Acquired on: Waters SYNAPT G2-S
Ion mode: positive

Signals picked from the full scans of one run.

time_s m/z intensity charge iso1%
684 327.250 2.0e2 - -
684 267.121 1.9e2 - -
687 493.349 1.3e3 - -
687 455.311 3.1e2 - -
687 331.226 3.0e2 - -
687 319.225 2.7e2 - -
687 221.115 2.3e2 - -
687 283.224 2.3e2 - -
687 705.511 1.5e2 - -
687 269.208 1.5e2 - -
687 249.109 1.4e2 - -
687 191.094 1.0e2 - -
692 188.119 2.4e2 - -
692 341.193 1.9e2 - -
692 367.174 1.8e2 - -
692 126.091 1.8e2 - -
692 219.123 1.6e2 - -
692 175.086 1.6e2 - -
692 155.119 1.4e2 - -
692 761.587 1.3e2 - -
695 661.462 1.1e3 - -
695 354.285 6.0e2 - -
695 640.443 5.4e2 - -
695 745.593 4.0e2 - -
695 216.130 3.1e2 - -
695 258.140 2.2e2 - -
695 235.167 2.0e2 - -
695 377.179 1.4e2 - -
695 172.112 1.3e2 - -
695 327.179 1.0e2 - -
700 687.479 6.9e2 - -
700 111.092 5.9e2 - -
700 230.251 5.5e2 - -
700 280.098 2.4e2 - -
700 329.157 2.4e2 - -
700 731.579 2.3e2 - -
700 299.108 2.0e2 - -
700 106.951 1.4e2 - -
700 326.199 1.1e2 - -
704 176.119 3.4e2 - -
704 293.211 3.1e2 - -
704 824.784 2.7e2 - -
704 150.091 2.5e2 - -
704 180.102 2.4e2 - -
704 457.348 2.4e2 - -
704 309.167 2.3e2 - -
704 394.304 2.0e2 - -
704 178.096 1.6e2 - -
704 373.121 1.5e2 - -
704 289.141 1.3e2 - -
707 357.147 1.3e3 1 18
707 343.174 3.7e2 - -
707 181.096 3.0e2 - -
707 165.103 2.8e2 - -
707 323.182 2.2e2 - -
707 443.334 2.1e2 - -
707 233.150 1.8e2 - -
707 127.087 1.6e2 - -
707 231.086 1.5e2 - -
712 156.081 2.6e2 - -
712 295.188 2.5e2 - -
712 177.103 2.1e2 - -
712 363.249 2.0e2 - -
712 272.190 2.0e2 - -
712 138.056 1.9e2 - -
712 184.112 1.8e2 - -
712 733.558 1.4e2 - -
712 188.130 1.1e2 - -
715 469.327 5.7e2 1 33
715 269.138 2.8e2 - -
715 153.103 2.5e2 - -
715 229.069 2.2e2 - -
715 164.107 2.1e2 - -
715 162.128 1.6e2 - -
715 224.029 1.6e2 - -
715 843.734 1.1e2 - -
720 325.199 3.2e2 - -
720 284.332 3.1e2 - -
720 259.150 2.7e2 - -
720 200.238 2.0e2 - -
720 255.155 1.9e2 - -
720 550.632 1.6e2 - -
720 148.113 1.6e2 - -
720 149.024 1.5e2 - -
720 214.252 1.5e2 - -
723 136.113 7.7e2 - -
723 178.134 3.1e2 - -
723 192.151 2.5e2 - -
723 259.096 2.4e2 - -
723 302.079 2.4e2 - -
723 669.965 2.3e2 - -
723 192.113 2.0e2 - -
723 295.157 1.5e2 - -
723 206.129 1.2e2 - -
728 261.145 3.2e2 - -
728 329.197 2.7e2 - -
728 335.218 2.3e2 - -
728 166.084 2.1e2 - -
728 218.155 1.6e2 - -
728 110.062 1.6e2 - -
728 180.069 1.4e2 - -
731 233.078 5.7e2 - -
731 355.152 4.3e2 - -
731 263.198 2.9e2 - -
731 220.114 2.8e2 - -
731 271.114 2.8e2 - -
731 263.162 2.2e2 - -
731 629.549 2.0e2 - -
731 259.156 1.9e2 - -
731 321.169 1.6e2 - -
731 190.106 1.4e2 - -
731 368.428 1.1e2 - -
734 613.181 8.3e2 - -
734 218.111 5.4e2 - -
734 262.113 3.2e2 - -
734 258.280 2.7e2 - -
734 631.114 2.5e2 - -
734 360.362 2.1e2 - -
734 326.381 1.8e2 - -
734 225.110 1.7e2 - -
734 171.120 1.7e2 - -
739 317.121 4.6e2 - -
739 108.082 3.9e2 - -
739 413.323 2.2e2 - -
739 299.184 2.0e2 - -
739 165.049 1.7e2 - -
739 717.552 1.4e2 - -
742 216.126 5.0e2 - -
742 610.178 5.0e2 - -
742 162.103 4.8e2 - -
742 126.067 2.8e2 - -
742 579.528 2.7e2 - -
742 165.139 2.7e2 - -
742 191.119 2.5e2 - -
742 166.136 2.3e2 - -
742 294.174 2.0e2 - -
742 232.169 1.7e2 - -
742 175.097 1.7e2 - -
742 758.225 1.0e2 - -
747 163.123 2.9e2 - -
747 279.158 2.7e2 - -
747 167.118 2.6e2 - -
747 265.141 2.5e2 - -
747 172.112 2.4e2 - -
747 214.149 2.1e2 - -
747 175.124 2.1e2 - -
747 399.310 2.0e2 - -
747 321.241 1.7e2 - -
747 183.095 1.6e2 - -
751 521.380 2.3e3 - -
751 307.188 4.6e2 - -
751 287.147 3.6e2 - -
751 605.537 2.5e2 - -
751 214.115 2.3e2 - -
751 689.526 2.2e2 - -
751 194.129 1.8e2 - -
751 204.112 1.5e2 - -
751 113.072 1.2e2 - -
755 684.202 2.4e3 1 59
755 279.094 1.0e3 - -
755 130.066 5.5e2 - -
755 151.087 3.1e2 - -
755 222.148 2.3e2 - -
755 389.249 2.1e2 - -
755 179.129 1.7e2 - -
755 799.641 1.7e2 - -
755 362.925 1.4e2 - -
755 162.128 1.3e2 - -
759 150.103 5.2e2 - -
759 341.269 3.2e2 - -
759 336.130 3.1e2 - -
759 825.769 3.0e2 - -
759 249.149 2.2e2 - -
759 361.242 1.7e2 - -
759 255.160 1.6e2 - -
759 267.122 1.3e2 - -
762 467.205 1.2e3 - -
762 771.616 4.5e2 1 65
762 273.094 4.1e2 - -
762 207.110 3.7e2 - -
762 746.586 2.8e2 - -
762 139.098 2.3e2 - -
762 369.297 2.2e2 - -
762 293.212 2.0e2 - -
762 210.087 1.8e2 - -
767 689.494 3.4e2 - -
767 182.191 3.1e2 - -
767 134.072 2.1e2 - -
767 611.180 2.0e2 - -
767 351.254 1.8e2 - -
767 138.055 1.8e2 - -
767 257.100 1.7e2 - -
767 331.223 1.5e2 - -
767 483.176 1.5e2 - -
767 198.186 1.4e2 - -
767 425.291 1.1e2 - -
770 164.119 3.5e2 - -
770 684.209 3.4e2 - -
770 161.108 2.9e2 - -
770 291.156 2.5e2 - -
